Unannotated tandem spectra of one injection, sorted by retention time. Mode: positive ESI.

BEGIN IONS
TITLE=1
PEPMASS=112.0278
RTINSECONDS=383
56.9989 36
66.0038 74
69.0697 35
72.9369 63
75.0096 100
79.0544 52
82.9798 44
84.0148 97
87.0042 38
93.0204 85
96.0809 43
END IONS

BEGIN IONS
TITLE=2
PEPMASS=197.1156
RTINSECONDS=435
83.0601 5
110.0718 5
123.0429 3
138.0662 57
139.0719 12
179.1050 5
195.0881 100
197.1149 13
END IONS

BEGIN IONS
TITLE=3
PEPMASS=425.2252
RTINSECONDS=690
215.1276 6
425.2252 100
END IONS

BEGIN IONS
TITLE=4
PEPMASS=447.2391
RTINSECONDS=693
215.1284 5
447.2390 100
END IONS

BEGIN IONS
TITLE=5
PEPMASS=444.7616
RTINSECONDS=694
215.1283 100
427.2434 47
427.7460 30
END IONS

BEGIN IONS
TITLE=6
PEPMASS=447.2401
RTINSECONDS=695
427.2429 3
447.2398 100
END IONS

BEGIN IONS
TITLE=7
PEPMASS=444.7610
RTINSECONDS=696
215.1287 100
427.2411 29
427.7447 42
END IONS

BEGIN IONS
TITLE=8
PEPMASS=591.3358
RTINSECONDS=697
591.3004 12
591.3359 100
END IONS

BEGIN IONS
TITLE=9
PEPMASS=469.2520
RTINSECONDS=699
215.1283 6
469.2517 100
END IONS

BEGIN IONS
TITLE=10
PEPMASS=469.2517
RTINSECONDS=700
215.1285 5
469.2521 100
END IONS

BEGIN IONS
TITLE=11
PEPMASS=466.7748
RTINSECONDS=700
215.1285 100
449.2534 41
END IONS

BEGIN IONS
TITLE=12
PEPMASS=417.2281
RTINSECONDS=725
199.1341 10
417.2279 100
END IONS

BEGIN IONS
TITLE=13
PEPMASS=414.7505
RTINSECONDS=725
67.0539 22
199.1337 100
END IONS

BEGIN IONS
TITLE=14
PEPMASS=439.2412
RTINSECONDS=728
199.1333 10
439.2396 100
END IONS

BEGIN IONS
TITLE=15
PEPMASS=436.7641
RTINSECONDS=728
199.1335 100
END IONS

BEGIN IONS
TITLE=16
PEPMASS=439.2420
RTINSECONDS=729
199.1329 12
439.2407 100
END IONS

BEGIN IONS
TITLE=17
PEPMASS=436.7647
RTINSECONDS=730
67.0537 13
89.0595 22
199.1328 100
END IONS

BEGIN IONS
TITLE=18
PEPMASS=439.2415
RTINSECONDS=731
67.0538 5
89.0600 5
133.0855 4
199.1333 25
439.2402 100
END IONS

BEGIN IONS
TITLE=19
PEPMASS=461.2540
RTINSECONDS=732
199.1327 11
461.2542 100
END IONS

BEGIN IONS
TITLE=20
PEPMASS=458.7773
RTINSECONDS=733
199.1326 100
END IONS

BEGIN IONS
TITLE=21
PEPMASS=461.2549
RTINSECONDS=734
199.1325 17
200.1375 5
461.2540 100
END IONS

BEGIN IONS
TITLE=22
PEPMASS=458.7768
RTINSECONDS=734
199.1337 100
END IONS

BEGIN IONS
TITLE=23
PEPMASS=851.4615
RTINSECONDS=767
851.4621 100
END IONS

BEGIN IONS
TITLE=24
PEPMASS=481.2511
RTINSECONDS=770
481.2513 100
END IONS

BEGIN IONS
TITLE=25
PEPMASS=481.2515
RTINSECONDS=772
201.1128 6
215.1281 8
481.2512 100
END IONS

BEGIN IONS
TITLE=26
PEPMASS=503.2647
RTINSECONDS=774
201.1120 6
215.1290 5
503.2644 100
END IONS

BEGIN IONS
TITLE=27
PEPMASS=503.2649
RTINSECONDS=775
201.1127 14
215.1286 10
503.2645 100
END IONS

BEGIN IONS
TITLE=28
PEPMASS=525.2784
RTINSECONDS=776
201.1138 6
215.1271 5
525.2787 100
END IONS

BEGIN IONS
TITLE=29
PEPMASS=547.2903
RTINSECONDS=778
215.1286 4
547.2919 100
END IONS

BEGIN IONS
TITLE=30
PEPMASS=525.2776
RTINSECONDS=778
121.0759 3
201.1122 9
215.1285 10
525.2781 100
END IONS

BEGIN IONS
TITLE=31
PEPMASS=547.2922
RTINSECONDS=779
201.1131 8
215.1288 6
547.2914 100
END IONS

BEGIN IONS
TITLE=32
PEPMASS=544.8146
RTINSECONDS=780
83.0850 25
201.1125 57
215.1286 100
END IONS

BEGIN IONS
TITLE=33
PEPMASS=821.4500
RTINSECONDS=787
821.4493 100
END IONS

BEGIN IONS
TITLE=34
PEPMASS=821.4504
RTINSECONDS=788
821.4496 100
END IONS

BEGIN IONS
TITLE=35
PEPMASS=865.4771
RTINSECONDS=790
865.4774 100
END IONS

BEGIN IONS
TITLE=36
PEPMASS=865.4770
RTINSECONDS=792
865.4778 100
END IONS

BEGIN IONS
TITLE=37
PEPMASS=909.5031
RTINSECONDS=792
909.5031 100
END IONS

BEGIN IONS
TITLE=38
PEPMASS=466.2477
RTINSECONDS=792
215.1285 5
466.2466 100
END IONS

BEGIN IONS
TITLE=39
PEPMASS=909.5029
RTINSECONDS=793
721.3971 2
909.5028 100
END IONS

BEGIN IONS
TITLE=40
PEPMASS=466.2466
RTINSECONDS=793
121.0747 4
197.1176 3
215.1283 17
466.2460 100
END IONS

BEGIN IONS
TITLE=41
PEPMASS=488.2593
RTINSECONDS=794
215.1281 6
488.2601 100
END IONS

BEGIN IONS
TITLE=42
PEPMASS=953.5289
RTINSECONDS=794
953.5287 100
END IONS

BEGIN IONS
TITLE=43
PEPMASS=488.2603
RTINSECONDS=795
97.1012 3
121.0758 2
133.0857 2
215.1280 12
488.2599 100
END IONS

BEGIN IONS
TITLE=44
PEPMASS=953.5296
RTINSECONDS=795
953.5297 100
END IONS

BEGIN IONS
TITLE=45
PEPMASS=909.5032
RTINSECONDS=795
909.5027 100
END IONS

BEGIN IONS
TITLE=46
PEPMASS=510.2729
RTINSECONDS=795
215.1274 6
510.2727 100
END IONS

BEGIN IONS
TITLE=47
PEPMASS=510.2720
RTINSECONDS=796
121.0750 2
125.0953 2
171.1014 1
199.1330 2
215.1279 9
216.1312 2
510.2718 100
END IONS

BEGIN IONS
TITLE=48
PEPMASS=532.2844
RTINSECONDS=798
199.1320 2
215.1280 8
216.1319 2
532.2854 100
END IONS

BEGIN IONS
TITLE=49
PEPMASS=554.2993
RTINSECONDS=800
215.1290 9
554.3002 100
END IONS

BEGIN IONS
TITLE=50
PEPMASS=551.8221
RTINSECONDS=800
97.1011 15
215.1284 100
216.1316 20
END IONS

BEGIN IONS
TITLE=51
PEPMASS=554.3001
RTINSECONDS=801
121.0754 3
197.1196 2
199.1329 2
215.1285 15
216.1320 2
554.2997 100
END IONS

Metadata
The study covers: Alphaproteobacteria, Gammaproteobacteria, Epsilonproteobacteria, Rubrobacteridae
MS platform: maXis
Study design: Sixty difficult-to-grow marine and terrestrial bacterial strains from four phyla were cultivated and their intracellular metabolomes profiled by LC-MS/MS. The aim was to compare metabolic potential across strains and phyla and pre-select promising producers of novel natural products. The design has one extract per strain and no treatment groups.
Method: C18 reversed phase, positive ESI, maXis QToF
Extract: acetone extract of biomass
Material: bacterial cells
Project: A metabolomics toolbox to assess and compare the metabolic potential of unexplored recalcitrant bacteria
